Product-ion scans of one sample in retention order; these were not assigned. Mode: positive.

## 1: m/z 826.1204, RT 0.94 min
188.0708   238
189.0748   41
205.0975   185
622.0286   999
623.0316   185
624.0291   30

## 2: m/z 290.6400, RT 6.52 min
104.1081   630
112.9921   195
125.0005   257
131.0018   154
136.9313   166
149.0130   184
154.9426   153
162.9470   160
180.9582   314
184.0742   999
190.9635   176
198.9679   442
216.9794   430
228.9786   179

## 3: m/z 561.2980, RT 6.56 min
86.0984   46
104.1082   540
146.9841   152
184.0746   65
291.1440   38
341.1779   153
359.2560   53
477.1689   130
495.1851   43
505.2334   999
506.2385   206
524.2424   41
524.3139   120
561.2947   79

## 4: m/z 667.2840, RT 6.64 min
120.9699   45
176.9923   61
265.0082   127
283.0186   308
385.2755   114
425.2726   86
485.2029   93
487.2217   245
488.2279   47
505.2375   91
621.9680   79
622.0281   999
623.0272   103
667.2825   704

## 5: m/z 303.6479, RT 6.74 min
86.0985   188
104.1079   236
125.0003   625
136.9313   118
154.9422   145
162.9472   141
172.9530   119
180.9576   140
181.0250   162
184.0741   999
190.9626   107
198.9686   245
216.9788   308
240.0998   317

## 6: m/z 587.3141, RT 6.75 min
86.0980   190
104.1082   955
125.0008   129
146.9829   752
184.0737   999
240.1016   124
367.1994   79
385.2742   414
386.2789   127
407.2591   236
531.2488   624
532.2496   144
584.3705   899
585.3747   435

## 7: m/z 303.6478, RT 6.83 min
104.1080   506
112.9919   180
125.0007   251
131.0023   143
136.9315   142
139.0320   132
149.0119   138
172.9524   133
180.9572   242
184.0738   999
190.9627   135
198.9690   271
216.9791   399
228.9801   146

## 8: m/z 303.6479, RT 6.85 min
86.0982   143
104.1084   529
112.9910   179
125.0012   267
131.0023   207
149.0136   183
154.9422   298
172.9525   237
180.9591   248
184.0738   999
190.9627   153
198.9682   283
216.9792   319
228.9791   200

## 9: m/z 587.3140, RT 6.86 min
86.0987   50
104.1081   419
146.9819   160
184.0749   82
240.1019   37
367.1966   106
385.2725   69
407.2603   35
503.1869   80
505.1991   49
531.2494   999
532.2525   230
550.3325   102
587.3138   93

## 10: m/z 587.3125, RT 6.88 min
86.0981   58
104.1081   469
146.9832   217
184.0737   83
240.1001   81
367.1959   112
385.2768   95
387.2919   41
407.2564   64
503.1854   69
531.2484   999
532.2529   142
550.3324   68
587.3184   85

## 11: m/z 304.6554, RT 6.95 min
86.0981   125
104.1087   399
112.9914   181
125.0008   160
136.9312   116
149.0118   143
154.9433   139
172.9537   142
180.9583   135
184.0739   999
190.9642   173
198.9666   233
216.9770   230
228.9778   153

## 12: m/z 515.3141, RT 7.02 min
104.1080   368
146.9835   145
180.9621   32
184.0771   55
216.9751   33
313.2738   237
314.2817   46
449.1949   40
459.2484   999
460.2526   160
478.3276   44
485.7750   68
512.3723   33
515.3149   71

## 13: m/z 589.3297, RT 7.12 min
86.0979   45
104.1079   433
146.9818   136
184.0733   99
240.0991   45
369.2123   76
387.2223   52
387.2899   67
505.2085   42
523.2131   101
533.2644   999
534.2679   174
552.3461   105
589.3302   128

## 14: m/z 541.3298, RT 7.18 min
86.0983   51
104.1082   521
146.9825   156
184.0740   83
240.0993   35
339.2898   219
475.2146   77
485.2650   999
486.2687   192
504.3453   153
505.3500   58
511.7931   77
512.2946   37
541.3310   118

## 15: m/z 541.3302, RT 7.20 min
86.0970   49
104.1079   654
146.9821   175
184.0758   174
339.2906   261
340.2926   69
475.2173   85
485.2640   999
486.2666   195
504.3483   161
505.3475   52
511.7921   64
512.3015   53
541.3271   79

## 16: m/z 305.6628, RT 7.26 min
104.1085   222
125.0001   246
131.0039   107
149.0124   307
154.9404   155
162.9459   160
172.9548   139
180.9598   162
184.0736   999
190.9633   130
198.9673   342
210.9720   102
216.9812   327
246.9923   102

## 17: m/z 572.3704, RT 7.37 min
104.1087   281
125.0014   63
146.9850   46
184.0741   999
185.0759   75
258.1081   43
389.3037   42
511.2760   150
512.2817   36
527.2736   81
554.3642   63
569.3400   37
570.3533   115
572.3754   201

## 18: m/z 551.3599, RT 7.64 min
184.0746   999
185.0745   48
551.3562   575

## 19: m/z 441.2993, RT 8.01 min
367.1975   42
441.2986   999

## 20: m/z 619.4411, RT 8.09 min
289.9421   45
331.9563   85
351.9613   59
393.9706   196
413.9785   121
415.9733   120
455.9886   155
457.9831   65
475.9941   208
477.9916   360
540.0065   999
541.0109   86
558.0184   351
619.4410   857

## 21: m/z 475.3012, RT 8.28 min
251.0478   680
252.0530   85
307.1110   975
308.1143   181
363.1739   999
364.1777   203
419.2344   140
420.2421   38

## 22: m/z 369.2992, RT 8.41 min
297.4874   25
367.1966   174
369.2979   999

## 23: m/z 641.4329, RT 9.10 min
641.4352   999

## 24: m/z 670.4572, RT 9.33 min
184.0759   59
311.2972   63
622.0192   51
667.3940   80
667.4429   41
668.4069   74
670.4543   999

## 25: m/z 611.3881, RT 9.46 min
588.3859   66
588.8828   56
611.3882   999

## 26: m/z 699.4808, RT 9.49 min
184.0740   111
699.4772   999

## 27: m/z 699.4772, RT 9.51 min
184.0732   111
339.2843   37
699.4769   999

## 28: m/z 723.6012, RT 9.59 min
184.0743   361
185.0751   21
186.0783   15
361.2761   23
720.5482   28
721.4583   12
721.5518   24
723.6027   999

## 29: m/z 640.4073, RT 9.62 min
617.9022   34
640.4076   999

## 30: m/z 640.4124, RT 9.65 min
184.0724   53
617.9111   76
640.4080   999

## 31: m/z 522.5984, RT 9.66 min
184.0741   126
270.3193   72
381.3302   39
520.5847   43
522.5995   999

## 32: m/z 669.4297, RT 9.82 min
184.0749   47
311.2995   33
622.0283   44
646.4279   90
646.9232   34
647.4238   30
667.3996   153
669.4295   999

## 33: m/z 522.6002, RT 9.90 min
184.0738   156
270.3178   37
520.5851   72
522.5989   999

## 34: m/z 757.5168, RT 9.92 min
184.0742   999
185.0771   48
757.5190   264

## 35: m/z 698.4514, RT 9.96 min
87.0452   27
184.0751   36
339.2890   20
675.4047   21
675.4507   61
675.9517   48
676.4580   29
698.4485   999

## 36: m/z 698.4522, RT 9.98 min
184.0756   63
337.2754   33
339.2904   45
675.4493   43
675.9509   40
676.4442   40
698.4515   999

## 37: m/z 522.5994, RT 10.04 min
184.0743   111
381.3397   25
520.5808   38
522.5981   999

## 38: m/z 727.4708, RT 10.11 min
87.0469   22
184.0739   243
265.2499   24
294.3169   23
307.2996   70
337.2776   59
339.2897   548
340.2944   88
392.2961   77
475.2944   28
589.5605   42
704.4710   41
704.9669   37
727.4728   999

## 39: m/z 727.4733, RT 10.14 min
121.1024   26
184.0752   291
294.3193   28
307.3015   69
308.2974   26
337.2747   43
339.2914   504
340.2943   99
392.2948   95
589.5674   36
590.5624   24
704.4761   33
704.9713   52
727.4716   999

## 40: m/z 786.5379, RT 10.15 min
184.0737   999
185.0792   42
603.5435   38
605.5540   207
606.5527   34
647.5056   32
786.5406   643

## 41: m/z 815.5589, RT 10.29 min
184.0736   999
185.0773   85
207.9969   33
337.1096   33
631.5673   36
673.5208   30
815.5595   817

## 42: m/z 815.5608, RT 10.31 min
184.0743   696
185.0761   54
186.0796   23
207.9993   26
387.2934   32
631.5643   25
673.5189   150
674.5235   69
815.5609   999

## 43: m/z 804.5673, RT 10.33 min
117.0915   53
175.1339   52
184.0746   999
185.0778   86
186.1243   49
389.2537   54
447.2956   48
505.3398   82
563.3789   49
621.4240   48
679.4657   53
737.5018   57
801.0332   120
801.5396   102

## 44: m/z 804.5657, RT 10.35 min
117.0919   70
175.1352   62
184.0737   999
185.0783   68
389.2538   42
447.2950   42
505.3278   49
563.3769   52
621.4183   49
800.5397   99
801.0356   281
801.5439   235
802.0408   102
804.5554   52

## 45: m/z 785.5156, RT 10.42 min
87.0442   21
184.0742   695
185.0761   52
475.2949   21
533.3289   21
603.5286   24
605.5573   45
763.5188   22
785.5141   999

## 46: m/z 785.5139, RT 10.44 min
184.0739   633
185.0781   28
605.5472   54
762.5185   61
763.0159   29
763.5164   21
782.5640   22
785.5151   999

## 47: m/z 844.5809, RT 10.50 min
157.1002   20
157.1262   12
184.0750   127
186.1247   16
284.0075   13
389.2500   22
447.2947   25
661.6083   13
679.4593   11
737.5046   30
842.5703   20
844.5822   999

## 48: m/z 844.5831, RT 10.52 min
117.0924   21
184.0728   157
185.0757   15
186.1258   21
284.0003   12
389.2523   10
447.3036   10
505.3391   23
563.5325   12
679.4569   11
738.5093   18
844.5822   999

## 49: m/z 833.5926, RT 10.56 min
117.0900   114
175.1341   140
184.0738   482
186.1247   119
389.2485   108
447.2924   140
505.3352   177
621.4203   117
737.4958   105
829.5580   409
830.0608   999
830.5625   720
831.0653   353
831.5611   140

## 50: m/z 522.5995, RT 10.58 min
184.0753   74
270.3130   34
522.5969   999

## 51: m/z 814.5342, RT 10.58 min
184.0739   324
185.0789   20
207.9900   16
387.2922   20
417.2362   16
475.2838   20
591.3747   27
649.4106   22
673.5203   64
674.5253   32
765.5037   18
791.5304   24
792.0284   22
814.5343   999

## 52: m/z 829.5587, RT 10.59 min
117.0929   25
175.1344   32
184.0741   290
215.1462   20
389.2563   21
447.2864   47
505.3354   23
563.3839   42
621.4194   41
707.4620   24
710.5196   23
737.5096   38
768.5833   29
829.5565   999

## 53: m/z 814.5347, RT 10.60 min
184.0737   247
185.0806   17
200.1199   16
387.2899   19
417.2470   24
475.2931   21
533.3336   17
591.3759   33
673.5181   35
674.5247   30
765.5036   16
791.5368   25
792.0387   27
814.5349   999

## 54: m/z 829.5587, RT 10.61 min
157.1235   31
184.0749   344
505.3339   28
679.4688   28
768.5930   56
795.5429   28
829.5566   999

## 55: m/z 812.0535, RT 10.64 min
184.0736   999
207.9970   73
417.2388   48
475.2760   49
533.3286   78
591.3712   42
673.5189   125
707.4640   65
765.5042   61
791.5312   120
792.0319   90
808.5817   42

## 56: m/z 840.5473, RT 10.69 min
105.0715   53
117.0720   34
133.1006   60
135.1181   33
147.1150   44
184.0736   201
305.9815   46
354.2770   40
385.2800   33
697.5239   36
699.5339   999
700.5400   761
701.5455   134
838.6255   37

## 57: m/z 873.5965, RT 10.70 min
157.1136   25
184.0747   265
186.1234   20
305.9726   39
621.4308   20
693.4924   31
737.5092   20
817.4789   29
870.5172   21
873.6021   999

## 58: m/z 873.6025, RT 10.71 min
117.0923   19
184.0738   259
233.1789   21
305.9802   25
389.2515   17
679.4636   21
693.4951   21
737.5059   18
817.4595   21
870.5087   29
871.5953   21
873.6038   999

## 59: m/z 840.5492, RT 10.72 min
108.0902   41
115.0776   36
117.0931   39
159.1155   34
184.0739   160
385.2714   42
387.2866   49
417.2380   36
475.2893   43
591.3843   43
697.5099   54
699.5340   999
700.5436   375
701.5518   118

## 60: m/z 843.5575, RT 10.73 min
87.0462   21
184.0746   75
417.2437   20
475.2886   33
533.3261   19
591.3631   16
649.4217   20
699.5354   173
700.5381   139
701.5399   17
765.5134   18
820.5607   20
821.0635   21
843.5546   999

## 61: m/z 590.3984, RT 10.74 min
310.3109   76
587.5473   151
588.5471   122
590.3982   999

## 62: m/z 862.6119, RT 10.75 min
175.1348   106
184.0751   117
186.1216   113
389.2539   134
447.2924   110
505.3298   133
621.4237   104
679.4664   104
737.4993   171
858.5775   503
859.0825   999
859.5859   827
860.0847   337
860.5800   120

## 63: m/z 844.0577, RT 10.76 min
184.0748   23
200.1201   26
475.2911   28
533.3266   26
591.3689   25
649.4125   35
699.5351   78
700.5398   61
701.5439   21
707.4606   24
765.5026   19
820.5541   26
821.0510   26
844.0561   999

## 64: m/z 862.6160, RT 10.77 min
117.0934   94
157.1024   94
175.1345   76
389.2501   127
447.2962   81
505.3371   104
563.3762   87
621.4145   94
679.4620   81
737.5020   68
858.5720   343
859.0831   999
859.5815   673
860.0862   301

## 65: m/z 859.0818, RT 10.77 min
117.0901   46
175.1348   45
184.0740   311
185.0786   42
233.1756   38
447.2931   60
506.3367   39
563.3703   43
564.3780   41
621.4169   45
679.4612   51
737.5098   38
855.5888   39
859.0814   999

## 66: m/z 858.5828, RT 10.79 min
117.0887   31
157.1042   31
157.1226   32
184.0743   432
185.0760   50
331.2077   58
371.2354   26
389.2575   33
447.2979   56
505.3363   36
679.4617   34
853.6005   30
855.5729   43
858.5768   999

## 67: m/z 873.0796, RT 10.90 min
87.0440   21
184.0743   64
200.1221   16
305.9780   18
417.2494   16
475.2894   15
533.3243   15
591.3774   16
649.4231   32
650.4175   20
707.4464   21
765.4869   15
869.5204   17
873.0804   999

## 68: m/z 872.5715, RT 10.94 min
184.0743   39
200.1227   26
305.9831   12
417.2503   22
475.2881   19
533.3303   20
591.3693   26
649.4192   20
707.4623   19
765.4935   21
849.5850   11
870.0981   20
870.6041   12
872.5760   999

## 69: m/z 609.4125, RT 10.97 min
282.3135   59
607.4315   28
609.4120   999

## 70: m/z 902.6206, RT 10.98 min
99.0824   25
115.0774   13
175.1335   21
215.1490   14
563.3452   14
621.4225   21
872.5759   19
902.6228   999

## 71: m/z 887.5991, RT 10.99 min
117.0922   40
157.1058   34
157.1187   39
175.1323   37
184.0741   51
233.1779   38
447.2894   63
505.3430   58
563.3738   38
621.4180   38
679.4645   52
737.5084   36
865.5990   36
887.6013   999

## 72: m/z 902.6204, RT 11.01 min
117.0937   18
447.2969   15
563.3827   21
679.4578   24
902.6215   999

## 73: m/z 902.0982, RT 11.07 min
359.2052   8
417.2450   9
475.2960   15
533.3121   17
591.3851   14
649.4132   31
707.4523   13
823.5279   9
878.5929   9
878.6429   8
899.1150   14
899.5922   13
900.1245   8
902.0997   999

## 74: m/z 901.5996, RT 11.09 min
87.0441   17
200.1222   14
417.2451   19
475.2966   17
533.3286   17
591.3737   16
649.4139   14
707.4459   23
708.4557   12
765.4928   15
878.6046   12
879.1036   13
899.6191   26
901.5972   999

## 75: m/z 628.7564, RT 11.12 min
457.1942   64
458.1971   55
513.2568   81
625.3052   76
625.3768   62
628.7599   999

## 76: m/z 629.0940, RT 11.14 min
585.5445   25
629.0947   999

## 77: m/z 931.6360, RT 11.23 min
157.1224   24
389.2555   16
475.2964   17
563.3790   22
621.4225   15
679.4680   18
737.5050   23
765.4955   17
928.1434   18
931.6369   999

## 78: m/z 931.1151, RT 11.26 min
117.0919   14
229.1445   11
359.2078   12
417.2584   14
591.3745   28
649.4207   22
707.4523   17
765.5056   13
823.5258   17
881.6063   16
908.6033   11
928.6492   21
929.1563   16
931.1207   999

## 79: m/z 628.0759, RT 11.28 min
351.2278   45
394.2471   51
417.2463   48
539.3500   53
613.4094   46
625.0471   84
625.3073   120
625.3788   85
626.3107   45
628.0773   999

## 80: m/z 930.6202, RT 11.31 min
99.0817   10
200.1228   16
417.2508   15
475.2907   22
476.2935   11
533.3328   18
591.3811   13
649.4114   21
708.4692   11
765.5017   14
823.5438   13
881.5844   11
928.1422   17
930.6177   999

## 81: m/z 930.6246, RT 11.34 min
115.0754   15
206.1445   15
475.2932   18
591.3788   15
649.4122   25
707.4774   18
765.4811   16
823.5452   23
928.6382   21
930.6170   999

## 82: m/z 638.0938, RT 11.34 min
409.2731   63
447.2907   62
622.7538   93
623.1027   83
638.0919   999

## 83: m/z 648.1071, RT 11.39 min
447.2931   21
525.3473   19
648.1066   999

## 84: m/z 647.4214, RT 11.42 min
409.2661   60
467.3047   68
467.8072   61
505.3307   78
525.3605   67
647.4229   999

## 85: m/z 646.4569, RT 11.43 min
447.2823   932
452.2867   604
621.4160   723
632.0829   999
632.4218   947

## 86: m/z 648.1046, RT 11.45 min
117.0937   11
389.2492   14
394.2459   14
467.3095   18
545.3714   11
563.3762   15
621.4205   13
632.4144   19
632.7610   10
633.4286   15
645.0172   11
648.1052   999

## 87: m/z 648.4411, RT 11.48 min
282.3138   11
380.2351   10
447.2910   12
467.3214   12
505.3358   17
533.3323   10
632.0942   20
632.4218   19
632.7602   36
645.4246   11
645.4829   10
648.4399   999

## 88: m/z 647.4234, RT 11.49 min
87.0468   36
447.2986   33
632.0879   32
632.4130   52
632.7594   30
647.4219   999

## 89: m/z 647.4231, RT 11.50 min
447.2898   29
481.3246   34
568.3728   30
632.0881   101
632.4183   79
632.7651   45
633.0780   37
647.4241   999

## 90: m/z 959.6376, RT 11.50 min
87.0439   20
475.2908   27
591.3725   26
937.1577   25
957.6673   29
959.6382   999

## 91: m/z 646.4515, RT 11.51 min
409.2643   702
447.2910   545
583.3873   502
591.3746   636
632.0796   460
632.4242   999
632.7626   545

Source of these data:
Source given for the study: food metagenome
Instrument: maXis
Extract: ethanol-water
Method: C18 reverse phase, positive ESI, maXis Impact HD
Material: food
Title: GFOP - Food - Plate1-26;28
MassIVE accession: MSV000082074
